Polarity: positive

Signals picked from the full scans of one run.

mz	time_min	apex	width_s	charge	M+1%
117.961	14.92	1.5e1	5	-	-
564.556	14.92	1.4e1	4	-	-
927.276	14.92	1.4e1	8	-	-
540.189	14.92	1.3e1	4	-	-
602.578	14.92	1.3e1	4	-	-
551.537	14.92	1.0e1	5	-	-
178.995	14.92	1.0e1	6	-	-
593.610	14.92	9.1e0	3	-	-
145.956	14.93	3.0e1	7	-	-
449.278	14.93	2.1e1	4	-	-
537.189	14.93	1.2e1	4	-	-
509.481	14.93	9.1e0	4	-	-
285.919	14.93	7.1e0	4	-	-
510.511	14.93	1.7e1	4	-	-
624.660	14.93	1.3e1	5	-	-
506.466	14.93	1.2e1	3	-	-
639.136	14.94	2.5e1	5	-	-
608.627	14.95	1.5e1	5	-	-
340.173	14.96	1.4e1	4	-	-
339.166	14.97	4.6e1	5	-	-
552.564	14.97	1.8e1	5	-	-
548.518	14.97	1.8e1	6	-	-
508.282	14.97	1.7e1	8	-	-
117.965	14.97	1.4e1	4	-	-
336.330	14.98	4.8e1	7	-	-
314.288	14.98	2.6e1	11	-	-
449.262	14.98	1.8e1	5	-	-
592.585	14.98	1.6e1	7	-	-
102.126	14.98	1.3e1	4	-	-
101.968	14.98	6.8e0	5	-	-
111.585	14.98	5.1e0	8	-	-
263.244	14.98	2.7e1	3	-	-
115.966	14.99	3.9e1	5	-	-
376.326	14.99	2.0e1	4	-	-
644.594	14.99	7.1e0	3	-	-
538.535	15.00	2.1e1	5	-	-
113.967	15.00	1.5e1	7	-	-
622.631	15.00	1.5e1	5	-	-
170.095	15.01	7.6e0	5	-	-
580.586	15.02	1.7e1	5	-	-
137.974	15.02	1.3e1	3	-	-
568.599	15.02	1.2e1	4	-	-
650.647	15.02	1.0e1	4	-	-
483.481	15.02	6.1e0	4	-	-
528.574	15.02	5.3e0	4	-	-
496.481	15.03	2.0e1	8	-	-
512.531	15.03	1.3e1	8	-	-
591.545	15.03	8.1e0	7	-	-
142.991	15.04	3.5e1	3	-	-
313.912	15.04	1.6e1	5	-	-
338.352	15.04	1.3e1	5	-	-
511.502	15.04	9.9e0	7	-	-
301.148	15.04	7.1e0	5	-	-
145.960	15.04	3.9e1	7	-	-
158.972	15.04	1.9e1	7	-	-
608.625	15.04	1.7e1	6	-	-
172.988	15.04	8.2e0	5	-	-
540.212	15.05	1.1e1	6	-	-
566.579	15.06	2.1e1	7	-	-
604.581	15.06	1.9e1	6	-	-
526.537	15.06	1.7e1	3	-	-
110.960	15.06	1.0e1	6	-	-
356.834	15.06	7.1e0	7	-	-
637.292	15.07	1.5e1	4	-	-
511.517	15.07	1.2e1	3	-	-
644.613	15.07	1.1e1	7	-	-
616.569	15.07	1.1e1	4	-	-
654.670	15.07	8.0e0	3	-	-
153.962	15.07	7.1e0	4	-	-
223.992	15.08	4.8e1	6	-	-
291.273	15.08	3.0e1	6	-	-
146.984	15.08	2.4e1	4	-	-
244.890	15.08	2.1e1	6	-	-
508.489	15.08	1.8e1	5	-	-
639.141	15.08	1.8e1	7	-	-
154.971	15.08	1.3e1	4	-	-
506.459	15.08	1.2e1	3	-	-
648.645	15.09	1.2e1	8	-	-
507.464	15.09	8.1e0	5	-	-
158.964	15.09	1.6e1	3	-	-
596.616	15.09	1.5e1	4	-	-
128.953	15.09	8.1e0	4	-	-
245.881	15.10	4.5e1	6	-	-
526.544	15.10	1.7e1	6	-	-
620.600	15.10	1.6e1	5	-	-
638.658	15.10	1.2e1	6	-	-
271.242	15.10	5.3e0	3	-	-
245.886	15.11	4.9e1	18	-	-
482.490	15.11	1.8e1	4	-	-
561.536	15.11	1.4e1	4	-	-
651.652	15.11	7.1e0	6	-	-
552.562	15.12	2.5e1	10	-	-
117.962	15.12	2.4e1	9	-	-
641.140	15.12	1.6e1	4	-	-
188.974	15.12	1.1e1	7	-	-
111.278	15.12	1.0e1	6	-	-
160.982	15.12	9.1e0	3	-	-
661.639	15.12	7.1e0	5	-	-
110.020	15.13	2.5e1	13	-	-
142.992	15.14	4.7e1	10	-	-
467.281	15.14	2.5e1	4	-	-
620.631	15.14	2.1e1	4	-	-
560.519	15.14	1.8e1	7	-	-
618.600	15.14	1.7e1	4	-	-
137.969	15.14	1.7e1	6	-	-
337.282	15.14	1.7e1	6	-	-
635.653	15.14	1.2e1	6	-	-
145.960	15.15	3.9e1	4	-	-
538.541	15.15	2.6e1	5	-	-
286.913	15.15	2.0e1	3	-	-
381.211	15.15	1.5e1	4	-	-
664.671	15.15	1.4e1	5	-	-
675.602	15.15	7.1e0	4	-	-
453.789	15.15	3.1e1	4	-	-
592.588	15.15	2.5e1	5	-	-
167.992	15.15	1.6e1	5	-	-
102.129	15.15	1.5e1	11	-	-
643.622	15.15	7.1e0	3	-	-
632.609	15.16	1.7e1	9	-	-
207.019	15.16	1.0e1	4	-	-
109.524	15.16	7.1e0	3	-	-
576.558	15.17	2.3e1	7	-	-
485.298	15.17	1.9e1	8	-	-
582.606	15.17	1.6e1	3	-	-
440.426	15.17	5.1e0	3	-	-
524.513	15.18	2.3e1	7	-	-
522.504	15.18	2.3e1	9	-	-
494.470	15.18	1.9e1	6	-	-
652.658	15.18	1.6e1	6	-	-
369.308	15.18	1.4e1	4	-	-
101.969	15.18	1.3e1	10	-	-
111.281	15.18	1.0e1	3	-	-
533.482	15.18	9.1e0	4	-	-
338.351	15.19	2.5e1	6	-	-
590.575	15.19	1.8e1	7	-	-
497.488	15.19	8.1e0	5	-	-
101.510	15.20	4.4e1	32	-	-
284.913	15.20	4.0e1	3	-	-
562.545	15.20	3.1e1	4	-	-
505.265	15.20	2.3e1	4	-	-
523.521	15.20	1.5e1	5	-	-
188.980	15.20	9.1e0	5	-	-
101.011	15.20	3.4e1	41	-	-
145.956	15.20	3.4e1	6	-	-
110.022	15.20	2.6e1	6	-	-
136.022	15.20	9.1e0	3	-	-
110.972	15.20	6.7e0	4	-	-
520.495	15.21	2.0e1	6	-	-
579.581	15.21	1.4e1	5	-	-
638.680	15.21	1.4e1	3	-	-
621.598	15.21	9.1e0	3	-	-
165.990	15.22	3.7e1	5	-	-
100.959	15.22	2.1e1	5	-	-
634.628	15.22	1.9e1	3	-	-
574.546	15.22	1.7e1	5	-	-
580.209	15.22	1.4e1	5	-	-
101.074	15.23	4.8e1	17	-	-
447.252	15.23	2.9e1	6	-	-
522.516	15.23	2.5e1	4	-	-
622.638	15.23	2.4e1	7	-	-
453.800	15.23	2.2e1	6	-	-
111.279	15.23	1.0e1	3	-	-
575.536	15.24	1.4e1	3	-	-
602.586	15.24	1.4e1	3	-	-
154.980	15.24	1.1e1	3	-	-
526.534	15.25	2.3e1	5	-	-
518.463	15.25	1.5e1	3	-	-
102.507	15.25	1.4e1	14	-	-
178.995	15.25	1.3e1	3	-	-
550.539	15.26	3.2e1	12	-	-
608.609	15.26	2.5e1	4	-	-
308.300	15.26	2.0e1	6	-	-
256.912	15.26	1.9e1	4	-	-
614.544	15.26	1.6e1	4	-	-
103.960	15.26	1.6e1	4	-	-
258.912	15.26	1.0e1	4	-	-
533.494	15.26	1.0e1	5	-	-
541.203	15.26	3.5e1	5	-	-
467.274	15.26	2.7e1	4	-	-
505.250	15.26	2.5e1	5	-	-
498.493	15.26	1.3e1	5	-	-
672.658	15.26	1.0e1	6	-	-
567.585	15.26	9.1e0	4	-	-
592.265	15.27	2.4e1	5	-	-
241.893	15.27	1.9e1	5	-	-
600.564	15.27	1.6e1	7	-	-
137.968	15.27	1.3e1	8	-	-
285.918	15.27	1.1e1	4	-	-
620.622	15.28	2.7e1	6	-	-
313.912	15.28	1.8e1	7	-	-
109.520	15.28	8.1e0	5	-	-
270.283	15.29	2.8e1	3	-	-
453.792	15.29	2.7e1	12	-	-
110.019	15.29	2.6e1	6	-	-
302.905	15.29	1.7e1	6	-	-
532.492	15.29	1.6e1	8	-	-
537.154	15.29	1.6e1	3	-	-
520.132	15.29	1.5e1	4	-	-
630.604	15.29	1.4e1	4	-	-
586.535	15.29	1.4e1	4	-	-
